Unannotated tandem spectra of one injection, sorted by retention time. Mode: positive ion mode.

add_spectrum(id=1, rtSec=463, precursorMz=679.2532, ions=[(337.102, 5351), (338.110, 1041), (365.139, 9999), (366.138, 2296), (367.143, 721), (675.420, 418)])

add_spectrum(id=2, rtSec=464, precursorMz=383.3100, ions=[(81.055, 1418), (97.060, 1167), (175.110, 1053), (191.007, 1396), (199.117, 1533), (207.134, 1305), (283.252, 1099), (338.353, 1213), (340.183, 1144), (359.159, 1465), (359.194, 1442), (366.314, 1350), (381.295, 1213), (383.312, 9999)])

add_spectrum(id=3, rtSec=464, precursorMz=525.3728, ions=[(211.052, 193), (211.100, 344), (313.277, 207), (314.301, 196), (449.244, 203), (451.305, 207), (466.246, 372), (484.294, 255), (484.370, 224), (509.045, 231), (523.223, 186), (523.273, 492), (523.362, 2096), (525.377, 9999)])

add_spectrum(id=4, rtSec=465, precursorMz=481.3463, ions=[(125.054, 296), (141.130, 344), (181.095, 270), (187.132, 244), (207.069, 322), (279.221, 292), (281.267, 257), (305.245, 253), (311.858, 292), (325.216, 279), (367.319, 322), (426.350, 244), (479.341, 400), (481.349, 9999)])

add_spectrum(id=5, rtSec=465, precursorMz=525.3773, ions=[(139.111, 529), (151.106, 411), (177.114, 398), (191.107, 372), (209.121, 516), (210.079, 424), (211.090, 437), (267.119, 633), (268.127, 366), (319.111, 352), (383.342, 385), (523.268, 503), (523.354, 3276), (525.374, 9999)])

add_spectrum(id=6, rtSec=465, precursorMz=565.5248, ions=[(93.073, 1999), (111.082, 1937), (247.238, 2593), (261.110, 2780), (265.254, 9999), (283.262, 4218), (284.298, 3718), (285.304, 2468), (298.153, 2844), (325.199, 4406), (384.207, 2406), (410.160, 2031), (547.515, 2656), (563.320, 2063)])

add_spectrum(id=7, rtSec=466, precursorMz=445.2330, ions=[(121.103, 2184), (156.142, 1662), (179.069, 2307), (187.049, 2059), (217.155, 1985), (343.140, 1761), (351.301, 1638), (411.349, 2010), (425.337, 2010), (428.358, 1910), (430.343, 2481), (443.268, 1662), (443.331, 8090), (445.235, 9999)])

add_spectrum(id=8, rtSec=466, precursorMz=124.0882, ions=[(124.067, 2925), (124.088, 9999), (124.264, 541)])

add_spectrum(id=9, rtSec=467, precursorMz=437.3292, ions=[(109.066, 566), (163.146, 659), (165.125, 648), (201.163, 689), (245.237, 731), (263.157, 566), (305.324, 1008), (311.290, 576), (323.284, 679), (417.289, 731), (421.368, 751), (435.263, 1142), (435.350, 771), (437.327, 9999)])

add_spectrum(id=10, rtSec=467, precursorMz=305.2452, ions=[(95.074, 1022), (146.088, 1022), (171.129, 1241), (201.152, 2871), (245.053, 1216), (247.193, 657), (248.180, 584), (259.211, 1167), (263.165, 949), (303.212, 438), (305.249, 9999)])

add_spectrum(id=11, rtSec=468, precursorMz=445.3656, ions=[(171.118, 2254), (213.158, 2651), (215.159, 2281), (219.118, 3288), (315.201, 2334), (409.303, 3369), (409.352, 4111), (427.321, 2281), (427.355, 3632), (427.384, 3474), (428.350, 2627), (443.332, 7504), (443.375, 3103), (445.367, 9999)])

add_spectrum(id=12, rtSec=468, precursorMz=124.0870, ions=[(123.096, 969), (124.053, 1066), (124.088, 9999), (124.394, 330)])

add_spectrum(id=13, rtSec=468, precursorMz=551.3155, ions=[(194.166, 300), (208.166, 280), (342.167, 261), (393.279, 377), (449.243, 440), (450.248, 478), (451.267, 271), (477.239, 633), (493.247, 251), (495.241, 420), (549.190, 261), (549.280, 464), (549.372, 1424), (551.321, 9999)])

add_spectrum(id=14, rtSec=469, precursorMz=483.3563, ions=[(111.003, 2297), (133.063, 2973), (147.057, 2342), (149.092, 3559), (175.144, 1982), (189.117, 4099), (201.115, 1982), (205.189, 2207), (207.098, 4233), (239.239, 3469), (321.124, 2162), (441.280, 2252), (481.266, 3017), (481.351, 9999)])

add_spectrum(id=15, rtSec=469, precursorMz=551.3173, ions=[(199.026, 4055), (207.107, 4613), (233.154, 3986), (251.141, 4055), (261.106, 3706), (265.253, 4684), (421.185, 8392), (449.248, 3986), (451.279, 4476), (477.224, 6361), (495.269, 5942), (535.423, 3916), (549.288, 9999), (549.387, 7341)])

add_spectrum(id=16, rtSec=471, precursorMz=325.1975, ions=[(95.090, 395), (109.106, 388), (127.152, 388), (137.135, 388), (146.010, 343), (191.107, 335), (213.185, 388), (238.215, 283), (266.252, 484), (283.270, 328), (285.249, 238), (297.264, 283), (323.235, 268), (325.198, 9999)])

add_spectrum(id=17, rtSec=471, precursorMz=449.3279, ions=[(209.225, 786), (212.160, 483), (221.149, 454), (229.078, 530), (339.265, 435), (383.235, 483), (403.313, 521), (411.240, 502), (412.400, 435), (413.352, 1411), (433.378, 578), (447.236, 673), (447.365, 663), (449.323, 9999)])

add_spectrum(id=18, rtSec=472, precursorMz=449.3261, ions=[(147.112, 612), (171.116, 563), (185.136, 600), (187.057, 649), (193.069, 759), (196.153, 441), (261.190, 489), (262.149, 637), (303.216, 954), (405.362, 612), (446.386, 563), (447.296, 649), (447.351, 1077), (449.320, 9999)])

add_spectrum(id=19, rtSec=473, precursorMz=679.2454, ions=[(150.113, 709), (175.095, 751), (337.114, 2741), (337.242, 709), (338.104, 1142), (354.133, 1016), (365.003, 825), (365.134, 9999), (366.116, 2466), (366.141, 2507), (369.295, 677), (423.128, 878), (677.346, 720), (677.472, 942)])

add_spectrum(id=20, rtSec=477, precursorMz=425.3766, ions=[(161.125, 2929), (173.126, 2151), (180.977, 2204), (180.991, 2795), (217.201, 1909), (229.199, 1963), (237.052, 2956), (245.178, 2151), (248.214, 2607), (399.353, 2097), (407.369, 3117), (409.336, 2849), (423.311, 3764), (425.372, 9999)])

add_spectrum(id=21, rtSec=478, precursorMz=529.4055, ions=[(89.065, 1588), (95.083, 1210), (96.084, 1058), (107.082, 1058), (190.095, 1153), (191.180, 1134), (202.167, 1361), (243.140, 1493), (249.192, 1077), (325.117, 1739), (357.325, 1267), (468.361, 1588), (527.382, 1058), (529.398, 9999)])

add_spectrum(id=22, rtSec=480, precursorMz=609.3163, ions=[(119.091, 1412), (125.100, 1374), (149.066, 1186), (201.128, 1111), (421.346, 1562), (448.402, 1111), (497.185, 1074), (551.273, 2429), (553.212, 1262), (553.265, 2411), (594.475, 1167), (606.441, 1055), (607.346, 9999), (607.426, 1883)])

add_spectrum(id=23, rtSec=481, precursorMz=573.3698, ions=[(161.127, 2162), (190.999, 4375), (209.011, 4375), (237.000, 5390), (239.025, 2785), (255.023, 3359), (257.031, 9999), (311.084, 6303), (313.088, 2761), (337.107, 2474), (365.141, 2005), (443.228, 2318), (498.063, 2318), (556.471, 2344)])

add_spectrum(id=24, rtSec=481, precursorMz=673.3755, ions=[(117.083, 657), (175.141, 1568), (200.951, 682), (291.223, 622), (296.092, 759), (305.147, 784), (331.206, 724), (407.160, 1380), (407.205, 1474), (571.294, 759), (617.314, 861), (670.960, 1415), (671.416, 682), (673.371, 9999)])

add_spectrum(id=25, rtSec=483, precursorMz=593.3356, ions=[(99.045, 3684), (149.061, 3816), (257.019, 4670), (297.278, 4211), (300.261, 4079), (309.281, 3881), (333.191, 4145), (411.380, 5659), (463.187, 3881), (514.468, 4868), (577.464, 4211), (591.390, 5000), (591.507, 4604), (593.333, 9999)])

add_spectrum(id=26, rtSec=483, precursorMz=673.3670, ions=[(115.079, 5307), (117.094, 4455), (137.088, 3127), (157.121, 3413), (171.066, 3318), (175.129, 7675), (217.042, 3886), (233.159, 4550), (305.061, 4455), (360.200, 3081), (387.102, 3413), (509.267, 3318), (510.277, 3127), (673.361, 9999)])

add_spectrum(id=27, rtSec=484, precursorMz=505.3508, ions=[(175.118, 1317), (217.166, 726), (249.108, 1451), (277.342, 430), (283.230, 1263), (433.289, 1747), (447.308, 403), (447.823, 1102), (460.327, 726), (462.340, 1720), (500.849, 349), (503.337, 1612), (503.739, 887), (505.350, 9999)])

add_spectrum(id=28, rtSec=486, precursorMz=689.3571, ions=[(117.094, 1165), (169.023, 774), (175.136, 1289), (197.005, 2282), (213.178, 869), (271.063, 888), (337.074, 735), (423.159, 1060), (423.192, 1404), (479.267, 2082), (497.253, 993), (686.530, 764), (687.496, 955), (689.358, 9999)])

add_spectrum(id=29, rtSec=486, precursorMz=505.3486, ions=[(97.102, 716), (157.095, 735), (171.142, 706), (205.087, 572), (222.076, 592), (247.214, 506), (345.314, 420), (378.277, 477), (423.344, 611), (461.314, 553), (465.372, 592), (481.368, 639), (503.176, 410), (505.350, 9999)])

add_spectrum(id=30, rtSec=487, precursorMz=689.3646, ions=[(101.091, 2292), (117.092, 4699), (157.120, 2407), (251.187, 2120), (273.188, 2522), (371.189, 2148), (447.239, 2893), (447.266, 2120), (479.205, 2492), (479.255, 3352), (497.258, 3925), (505.331, 2292), (645.469, 2206), (689.363, 9999)])

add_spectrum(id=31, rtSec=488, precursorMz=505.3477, ions=[(107.085, 1022), (171.148, 1533), (208.142, 1022), (309.284, 1778), (375.292, 900), (391.274, 1186), (439.651, 1778), (464.347, 920), (468.372, 940), (482.350, 1043), (491.448, 981), (503.328, 1432), (503.425, 1145), (505.349, 9999)])

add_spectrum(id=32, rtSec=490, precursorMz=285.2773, ions=[(85.100, 3970), (115.073, 2794), (139.105, 8084), (167.160, 9999), (209.175, 7201)])

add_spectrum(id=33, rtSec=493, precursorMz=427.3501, ions=[(97.064, 3532), (107.090, 3564), (109.095, 3731), (125.064, 5431), (143.066, 9999), (175.152, 5031), (205.195, 4332), (217.158, 3731), (217.198, 4131), (267.264, 3831), (408.377, 2799), (409.336, 4530), (425.364, 6567), (425.384, 6366)])

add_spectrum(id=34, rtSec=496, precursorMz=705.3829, ions=[(99.073, 1159), (115.074, 1100), (149.097, 1178), (213.149, 1022), (273.145, 1454), (277.215, 1178), (291.210, 1277), (365.131, 1139), (375.189, 1061), (425.214, 1376), (475.209, 1296), (703.487, 3418), (703.536, 1670), (705.374, 9999)])

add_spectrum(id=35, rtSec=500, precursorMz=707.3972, ions=[(117.088, 1186), (175.131, 992), (209.119, 454), (233.175, 1409), (309.234, 424), (349.257, 443), (365.128, 424), (505.286, 564), (521.209, 410), (651.359, 680), (652.344, 446), (705.379, 461), (705.426, 527), (707.402, 9999)])

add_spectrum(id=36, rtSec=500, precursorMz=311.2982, ions=[(105.072, 7856), (111.121, 9999), (175.148, 7856), (181.162, 7284), (182.001, 5141), (183.206, 5571), (193.108, 5712), (195.175, 5141), (275.284, 7714), (276.283, 8568), (279.066, 5712), (293.297, 6713), (294.281, 6572), (311.301, 8144)])

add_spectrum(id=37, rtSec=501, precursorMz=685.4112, ions=[(101.101, 2710), (177.019, 2527), (214.141, 3296), (223.020, 6264), (249.005, 4614), (267.020, 3479), (295.004, 8276), (313.023, 9999), (369.093, 5092), (425.147, 7250), (426.181, 3369), (481.191, 5419), (611.351, 4870), (682.378, 2527)])

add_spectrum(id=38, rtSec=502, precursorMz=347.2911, ions=[(121.103, 1557), (133.098, 1411), (161.029, 462), (173.012, 1484), (177.163, 316), (189.147, 2068), (227.143, 900), (323.092, 851), (329.223, 1119), (331.288, 681), (345.173, 730), (347.292, 9999)])

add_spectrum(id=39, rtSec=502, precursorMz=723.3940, ions=[(175.118, 1135), (220.995, 723), (267.110, 2002), (337.106, 877), (415.367, 1228), (421.228, 836), (505.297, 846), (521.268, 867), (611.271, 1177), (621.415, 1083), (667.308, 1290), (667.352, 1640), (719.450, 712), (723.402, 9999)])

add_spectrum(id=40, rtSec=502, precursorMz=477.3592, ions=[(152.113, 762), (161.097, 720), (164.129, 568), (219.108, 499), (230.150, 720), (266.161, 596), (276.194, 776), (294.251, 748), (385.258, 679), (407.402, 443), (437.349, 1053), (457.212, 568), (474.848, 388), (477.358, 9999)])

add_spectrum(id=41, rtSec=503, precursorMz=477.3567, ions=[(106.056, 1290), (107.962, 536), (151.072, 1269), (209.040, 655), (223.166, 754), (322.270, 357), (361.274, 1389), (418.395, 774), (440.369, 635), (456.340, 674), (475.408, 972), (477.358, 9999)])

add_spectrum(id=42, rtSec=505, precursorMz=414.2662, ions=[(119.080, 2825), (137.138, 3249), (159.116, 9919), (161.135, 2773), (173.130, 5972), (191.133, 3624), (215.181, 3524), (241.188, 2974), (255.206, 5374), (261.248, 3148), (301.140, 4597), (395.368, 9999), (396.369, 5223), (412.369, 6499)])

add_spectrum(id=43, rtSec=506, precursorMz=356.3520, ions=[(93.986, 140), (149.131, 495), (155.087, 486), (173.110, 411), (222.051, 411), (239.261, 430), (284.994, 355), (314.309, 589), (322.311, 392), (332.299, 346), (338.366, 374), (339.340, 757), (354.331, 374), (356.347, 9999)])

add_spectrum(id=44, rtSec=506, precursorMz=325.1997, ions=[(111.113, 1039), (155.146, 732), (223.183, 818), (256.254, 698), (289.277, 204), (323.312, 596), (325.196, 9999)])

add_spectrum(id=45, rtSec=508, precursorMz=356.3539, ions=[(97.103, 7461), (240.242, 9848), (296.284, 6716), (318.139, 5820), (338.340, 9999), (339.346, 9405), (354.252, 7316), (354.288, 6716)])

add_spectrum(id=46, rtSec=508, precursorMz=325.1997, ions=[(125.130, 561), (153.162, 620), (167.146, 1048), (170.101, 310), (183.105, 547), (191.136, 738), (193.091, 591), (225.250, 1078), (238.073, 620), (261.826, 281), (323.230, 162), (325.197, 9999)])

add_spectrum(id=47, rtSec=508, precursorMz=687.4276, ions=[(221.001, 6171), (249.006, 5136), (295.005, 6352), (296.992, 3918), (297.021, 9999), (313.021, 4460), (315.039, 8559), (369.056, 5585), (401.218, 4909), (425.136, 6440), (427.167, 5585), (483.228, 6215), (685.470, 6440), (685.515, 3784)])

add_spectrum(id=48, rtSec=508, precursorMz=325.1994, ions=[(151.107, 730), (323.285, 1034), (323.334, 1116), (325.199, 9999)])

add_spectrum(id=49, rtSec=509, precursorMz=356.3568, ions=[(97.104, 9999), (127.152, 5841), (222.187, 3998), (331.316, 3440), (338.274, 4799), (338.335, 2960), (354.090, 2479), (354.274, 6798)])

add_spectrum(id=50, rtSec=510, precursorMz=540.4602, ions=[(121.098, 957), (126.088, 957), (138.093, 2130), (248.246, 1235), (274.275, 1188), (281.300, 1034), (282.277, 1666), (311.298, 1019), (357.210, 1142), (522.463, 1605), (537.491, 1188), (537.528, 1466), (538.414, 1636), (540.464, 9999)])

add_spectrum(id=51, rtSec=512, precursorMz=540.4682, ions=[(138.089, 6510), (143.066, 4904), (151.110, 4809), (174.126, 8679), (233.148, 4623), (261.140, 6982), (282.275, 9999), (283.270, 5190), (322.213, 7640), (381.332, 4528), (385.252, 4718), (505.442, 5190), (506.452, 5095), (538.531, 4432)])

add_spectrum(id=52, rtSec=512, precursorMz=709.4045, ions=[(149.139, 1276), (226.041, 1257), (262.269, 1276), (291.214, 1369), (321.119, 1238), (355.269, 1276), (365.129, 3471), (366.134, 1688), (367.271, 1238), (413.279, 1800), (653.368, 1351), (707.387, 3977), (707.428, 1894), (709.411, 9999)])

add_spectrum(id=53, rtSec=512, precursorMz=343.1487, ions=[(105.009, 642), (105.037, 867), (163.078, 9999), (164.085, 1252), (282.245, 1300), (308.191, 690), (341.261, 931), (341.333, 546)])

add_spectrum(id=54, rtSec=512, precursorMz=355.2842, ions=[(95.017, 8332), (101.026, 7666), (111.122, 9502), (125.139, 4166), (209.105, 1833), (222.052, 3333), (298.149, 9999), (333.013, 7169), (337.264, 6835), (337.349, 5502), (353.292, 8168), (353.348, 5666)])

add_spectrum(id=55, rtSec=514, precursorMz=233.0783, ions=[(233.046, 1915), (233.078, 9999), (233.141, 912)])

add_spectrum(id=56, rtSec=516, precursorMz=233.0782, ions=[(233.082, 9999), (233.122, 824), (233.377, 1030)])

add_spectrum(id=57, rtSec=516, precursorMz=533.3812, ions=[(143.113, 2199), (207.103, 4534), (227.069, 3266), (251.138, 3332), (263.244, 3998), (275.081, 4534), (294.204, 2399), (378.345, 2533), (494.379, 1199), (512.446, 2867), (530.469, 2467), (531.329, 3866), (531.378, 9999), (531.433, 1866)])

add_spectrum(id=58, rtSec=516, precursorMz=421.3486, ions=[(173.124, 3805), (177.140, 3401), (180.977, 3118), (180.996, 5548), (185.137, 2551), (217.156, 9999), (251.166, 2632), (267.261, 2227), (293.110, 2308), (295.177, 2672), (311.132, 2753), (325.291, 2834), (363.298, 2997), (405.356, 2632)])

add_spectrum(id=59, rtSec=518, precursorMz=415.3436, ions=[(107.089, 4229), (137.138, 4424), (159.119, 9999), (163.145, 4359), (164.162, 3975), (187.121, 4294), (189.166, 3975), (221.229, 4037), (369.350, 4359), (395.382, 4808), (396.350, 4677), (397.337, 4102), (397.366, 4934), (413.382, 6987)])

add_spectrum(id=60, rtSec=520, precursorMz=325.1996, ions=[(185.149, 274), (297.208, 263), (325.200, 9999)])

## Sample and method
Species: Homo sapiens
Mass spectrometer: maXis
Preparation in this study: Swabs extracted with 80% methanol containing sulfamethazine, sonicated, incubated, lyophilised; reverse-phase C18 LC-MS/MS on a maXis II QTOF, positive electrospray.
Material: skin swab
Treatment: decomposition of donor body outdoors
Method: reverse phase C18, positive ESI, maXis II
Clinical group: deceased
Extract: 80% methanol
Dataset: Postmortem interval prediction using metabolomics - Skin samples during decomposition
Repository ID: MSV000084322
